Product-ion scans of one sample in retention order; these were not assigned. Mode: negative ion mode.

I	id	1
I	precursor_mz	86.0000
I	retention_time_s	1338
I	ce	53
# ProductMz, I(rel)
86.0003, 1000
55.8906, 397
55.6297, 385
53.2459, 417
51.9939, 360

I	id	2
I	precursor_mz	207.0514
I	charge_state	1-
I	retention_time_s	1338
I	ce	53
# ProductMz, I(rel)
138.8337, 900
127.0020, 921
74.8773, 942
72.0484, 1000

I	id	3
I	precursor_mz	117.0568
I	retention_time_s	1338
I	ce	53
# ProductMz, I(rel)
99.9267, 1000
80.3922, 470
79.2958, 483

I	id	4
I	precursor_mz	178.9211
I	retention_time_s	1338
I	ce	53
# ProductMz, I(rel)
127.6248, 627
110.4225, 659
95.3233, 755
73.2931, 655
68.4904, 594
57.9755, 1000

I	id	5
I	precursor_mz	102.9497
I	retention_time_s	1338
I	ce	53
# ProductMz, I(rel)
73.0298, 481
67.9120, 394
59.0137, 1000
57.0345, 646

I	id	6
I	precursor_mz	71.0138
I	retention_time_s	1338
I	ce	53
# ProductMz, I(rel)
71.0140, 1000

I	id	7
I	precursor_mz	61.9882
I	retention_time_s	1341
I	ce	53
# ProductMz, I(rel)
61.9883, 1000

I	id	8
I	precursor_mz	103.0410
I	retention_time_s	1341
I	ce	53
# ProductMz, I(rel)
103.0414, 1000
73.0297, 547
59.0137, 879
57.0344, 779

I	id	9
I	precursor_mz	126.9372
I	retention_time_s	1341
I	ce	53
# ProductMz, I(rel)
82.9466, 1000
52.1275, 267

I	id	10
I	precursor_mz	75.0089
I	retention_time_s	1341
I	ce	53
# ProductMz, I(rel)
75.0089, 1000
60.8903, 118
60.3520, 134
57.2693, 118
50.4255, 114

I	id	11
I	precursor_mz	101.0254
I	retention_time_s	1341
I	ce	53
# ProductMz, I(rel)
82.5590, 934
82.1229, 1000
73.0293, 865
66.5473, 773
51.3244, 776
50.9289, 773

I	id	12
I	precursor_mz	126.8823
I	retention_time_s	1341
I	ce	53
# ProductMz, I(rel)
126.8824, 284
91.9738, 307
89.8974, 306
82.9466, 1000

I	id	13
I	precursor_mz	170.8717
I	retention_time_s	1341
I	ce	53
# ProductMz, I(rel)
162.5634, 902
133.8199, 951
103.2546, 844
59.3122, 1000
55.6268, 760
55.2885, 688
53.5876, 794
51.8717, 651
50.8253, 807

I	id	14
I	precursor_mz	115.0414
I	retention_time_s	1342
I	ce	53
# ProductMz, I(rel)
66.9309, 1000
61.9263, 931
55.0554, 851
54.9047, 959

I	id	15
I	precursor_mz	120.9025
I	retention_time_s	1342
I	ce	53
# ProductMz, I(rel)
109.4481, 1000
109.1014, 928
103.4470, 984
84.2576, 994
67.6731, 955
64.9248, 896
56.6554, 904
56.1260, 744

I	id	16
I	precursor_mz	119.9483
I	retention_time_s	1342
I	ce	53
# ProductMz, I(rel)
75.8150, 141
63.0933, 132
61.9883, 1000
61.0831, 118

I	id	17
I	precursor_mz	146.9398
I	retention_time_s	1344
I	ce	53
# ProductMz, I(rel)
88.9799, 27
87.9258, 49
86.9342, 28
61.9883, 1000

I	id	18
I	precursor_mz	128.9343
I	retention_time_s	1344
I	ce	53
# ProductMz, I(rel)
126.5572, 850
102.7165, 763
91.9728, 849
84.9437, 1000
82.6907, 733
71.7510, 764
59.8560, 626

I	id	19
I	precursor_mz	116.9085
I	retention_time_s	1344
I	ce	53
# ProductMz, I(rel)
99.9269, 1000
73.0296, 627

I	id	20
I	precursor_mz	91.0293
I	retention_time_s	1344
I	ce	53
# ProductMz, I(rel)
91.0296, 1000
87.4163, 358
86.6602, 330
71.0633, 296
63.6225, 283
61.5688, 275
60.4035, 270
56.2513, 348
51.5467, 298

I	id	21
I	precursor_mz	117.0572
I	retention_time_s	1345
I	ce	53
# ProductMz, I(rel)
108.4253, 648
99.9268, 1000
78.6741, 491
74.8268, 456
74.6782, 560
73.0298, 539
55.4781, 477
54.0168, 446
52.7382, 409
52.6638, 450

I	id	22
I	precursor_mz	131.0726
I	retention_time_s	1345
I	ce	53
# ProductMz, I(rel)
85.0664, 1000
84.0912, 690
70.4766, 793
61.8244, 648
50.5910, 581

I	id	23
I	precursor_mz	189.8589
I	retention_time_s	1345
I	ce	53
# ProductMz, I(rel)
147.2507, 653
103.1800, 558
93.9115, 583
81.0677, 486
67.4777, 542
61.9882, 1000
50.6054, 526

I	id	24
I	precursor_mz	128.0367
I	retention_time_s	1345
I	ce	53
# ProductMz, I(rel)
128.0366, 1000
96.0451, 663
87.9735, 595
80.6272, 658
74.6258, 615
69.3554, 593
57.2722, 677
54.5084, 552
51.4370, 555

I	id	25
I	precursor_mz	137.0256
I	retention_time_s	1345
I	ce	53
# ProductMz, I(rel)
109.9262, 215
93.0355, 1000
53.0487, 161

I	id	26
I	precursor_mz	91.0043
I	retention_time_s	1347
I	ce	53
# ProductMz, I(rel)
83.2767, 1000
53.8436, 831

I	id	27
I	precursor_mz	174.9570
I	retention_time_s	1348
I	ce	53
# ProductMz, I(rel)
146.9626, 858
140.0285, 112
118.9677, 1000
90.9723, 493

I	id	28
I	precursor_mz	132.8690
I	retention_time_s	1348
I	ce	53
# ProductMz, I(rel)
132.8693, 1000
95.9877, 120
93.8556, 131
70.7252, 119

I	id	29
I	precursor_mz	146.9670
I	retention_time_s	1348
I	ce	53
# ProductMz, I(rel)
89.0250, 63
87.9259, 55
69.6422, 30
61.9883, 1000
54.4226, 29

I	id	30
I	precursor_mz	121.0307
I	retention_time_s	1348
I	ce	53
# ProductMz, I(rel)
121.0310, 1000
83.5147, 159
73.5278, 127
64.6545, 125
51.4923, 129

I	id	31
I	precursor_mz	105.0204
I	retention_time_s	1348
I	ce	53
# ProductMz, I(rel)
70.8843, 1000
63.0169, 988

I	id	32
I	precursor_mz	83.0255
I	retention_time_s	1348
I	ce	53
# ProductMz, I(rel)
83.0256, 1000
67.8414, 642
64.6202, 625
59.2445, 510
57.0595, 503
56.5512, 545
52.0693, 535

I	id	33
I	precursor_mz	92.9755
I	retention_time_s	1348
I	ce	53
# ProductMz, I(rel)
70.4929, 1000
65.8248, 907
61.4183, 993
60.6823, 870

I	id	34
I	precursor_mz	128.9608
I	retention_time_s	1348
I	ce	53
# ProductMz, I(rel)
95.3964, 341
84.9438, 1000
82.9913, 335
77.1204, 326
72.1452, 296
59.5420, 317
59.5113, 274

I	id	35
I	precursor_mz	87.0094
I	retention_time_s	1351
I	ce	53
# ProductMz, I(rel)
87.0094, 1000
82.9583, 195
74.7322, 189
69.2461, 200
55.6801, 191
55.0409, 196
53.5462, 201

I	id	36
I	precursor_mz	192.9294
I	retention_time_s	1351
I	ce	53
# ProductMz, I(rel)
171.1238, 920
119.0680, 968
90.9343, 1000
57.9915, 736

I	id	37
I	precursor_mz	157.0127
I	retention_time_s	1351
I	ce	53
# ProductMz, I(rel)
106.3843, 290
89.0250, 1000
60.2098, 237
56.3083, 245
53.7989, 223
53.2677, 232

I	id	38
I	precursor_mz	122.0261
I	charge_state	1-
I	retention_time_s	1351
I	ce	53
# ProductMz, I(rel)
94.2640, 309
94.0311, 508
87.1676, 299
75.1609, 311
68.6433, 280
61.9883, 1000
52.8219, 264

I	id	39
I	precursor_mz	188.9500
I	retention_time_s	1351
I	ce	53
# ProductMz, I(rel)
165.2472, 952
158.4464, 883
106.5359, 1000
65.2388, 817

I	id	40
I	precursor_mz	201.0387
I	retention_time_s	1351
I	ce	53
# ProductMz, I(rel)
89.0250, 1000
73.1685, 238
69.9264, 282
54.3073, 274
52.0249, 228

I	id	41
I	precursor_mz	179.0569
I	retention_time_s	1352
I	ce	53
# ProductMz, I(rel)
162.8840, 1000
145.8258, 899
131.8845, 891
79.0629, 868

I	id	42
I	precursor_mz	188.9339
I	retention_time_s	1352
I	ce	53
# ProductMz, I(rel)
144.9612, 1000
96.8546, 612
71.0075, 594
54.0490, 613

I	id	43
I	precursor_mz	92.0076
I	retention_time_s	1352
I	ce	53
# ProductMz, I(rel)
74.0240, 853
63.6321, 1000
55.3197, 775

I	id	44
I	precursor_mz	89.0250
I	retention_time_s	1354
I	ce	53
# ProductMz, I(rel)
89.0251, 1000
87.0095, 15
71.0140, 33

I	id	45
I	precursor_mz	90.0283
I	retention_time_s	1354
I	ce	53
# ProductMz, I(rel)
90.0284, 1000
65.6135, 43
65.5807, 49
52.6899, 41

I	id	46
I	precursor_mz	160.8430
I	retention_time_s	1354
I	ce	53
# ProductMz, I(rel)
160.8434, 1000
93.1279, 216
90.1140, 176
73.0298, 239
61.9942, 170
57.9576, 193

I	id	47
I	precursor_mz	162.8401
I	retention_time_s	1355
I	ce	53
# ProductMz, I(rel)
162.8406, 1000
98.1260, 227
70.4648, 208
52.9805, 204
52.5918, 218

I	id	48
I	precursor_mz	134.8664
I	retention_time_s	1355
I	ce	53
# ProductMz, I(rel)
134.8669, 1000
117.5316, 108
108.7619, 114
96.3241, 115
68.9975, 103
66.2892, 102
64.1600, 113
63.6127, 126
60.8891, 127
57.8697, 104
51.5007, 87

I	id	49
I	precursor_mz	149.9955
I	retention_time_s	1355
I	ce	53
# ProductMz, I(rel)
149.9943, 1000
143.8488, 924
94.9112, 892
86.9764, 777

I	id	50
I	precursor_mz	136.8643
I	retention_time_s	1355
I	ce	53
# ProductMz, I(rel)
136.8637, 1000
103.4151, 302
93.0355, 910
92.1229, 373
87.3111, 318
80.4899, 341
77.2465, 319
63.1778, 347
53.6525, 316

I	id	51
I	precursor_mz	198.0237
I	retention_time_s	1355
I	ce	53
# ProductMz, I(rel)
100.7811, 1000
88.8114, 834
76.0120, 847
68.7612, 731
56.8195, 710
56.6577, 894

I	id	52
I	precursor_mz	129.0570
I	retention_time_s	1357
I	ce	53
# ProductMz, I(rel)
84.9434, 1000
74.5104, 656
58.6153, 637

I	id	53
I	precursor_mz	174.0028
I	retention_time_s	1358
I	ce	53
# ProductMz, I(rel)
140.1025, 62
111.0801, 71
101.9096, 56
61.9883, 1000
54.0318, 48

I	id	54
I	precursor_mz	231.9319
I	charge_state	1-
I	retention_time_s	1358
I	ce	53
# ProductMz, I(rel)
193.2650, 937
189.3076, 1000
148.7854, 787
107.5025, 801
97.9871, 739
73.1174, 809
65.0166, 729
58.3643, 668
57.6554, 773

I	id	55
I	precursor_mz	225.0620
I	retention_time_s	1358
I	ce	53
# ProductMz, I(rel)
158.1932, 996
102.4692, 1000
90.2478, 982
50.2311, 762
50.0718, 788

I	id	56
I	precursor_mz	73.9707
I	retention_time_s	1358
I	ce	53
# ProductMz, I(rel)
73.9707, 1000
60.0638, 840
59.2003, 989

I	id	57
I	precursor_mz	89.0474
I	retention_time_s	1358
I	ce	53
# ProductMz, I(rel)
87.0094, 637
71.0139, 1000

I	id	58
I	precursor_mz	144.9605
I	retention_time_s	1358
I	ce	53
# ProductMz, I(rel)
131.0621, 928
120.4323, 880
86.3467, 918
54.9828, 712
54.8407, 1000
53.3401, 792

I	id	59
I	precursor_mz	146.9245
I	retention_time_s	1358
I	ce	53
# ProductMz, I(rel)
102.9501, 53
89.0251, 62
87.9260, 71
61.9883, 1000

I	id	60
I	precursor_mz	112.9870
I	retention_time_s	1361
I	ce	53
# ProductMz, I(rel)
85.8451, 108
81.7138, 110
68.9959, 1000
61.8390, 105
52.8732, 130
50.3711, 96

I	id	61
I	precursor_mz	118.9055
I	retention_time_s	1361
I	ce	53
# ProductMz, I(rel)
95.7508, 890
77.1853, 822
63.6206, 664
62.7680, 1000

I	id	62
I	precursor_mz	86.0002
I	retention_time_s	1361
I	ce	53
# ProductMz, I(rel)
86.0004, 1000

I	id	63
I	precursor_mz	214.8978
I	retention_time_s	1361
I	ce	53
# ProductMz, I(rel)
179.0591, 1000
141.8596, 983
112.0750, 917
83.9600, 887
68.9100, 817

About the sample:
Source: Rattus norvegicus
Acquired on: Thermo Q Exactive Orbitrap
Study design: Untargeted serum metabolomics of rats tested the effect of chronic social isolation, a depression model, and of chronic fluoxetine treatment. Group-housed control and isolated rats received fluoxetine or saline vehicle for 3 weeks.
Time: 3 weeks treatment
Material: serum
Treatment: vehicle (saline)
Health: chronic social isolation (depression model)
Sample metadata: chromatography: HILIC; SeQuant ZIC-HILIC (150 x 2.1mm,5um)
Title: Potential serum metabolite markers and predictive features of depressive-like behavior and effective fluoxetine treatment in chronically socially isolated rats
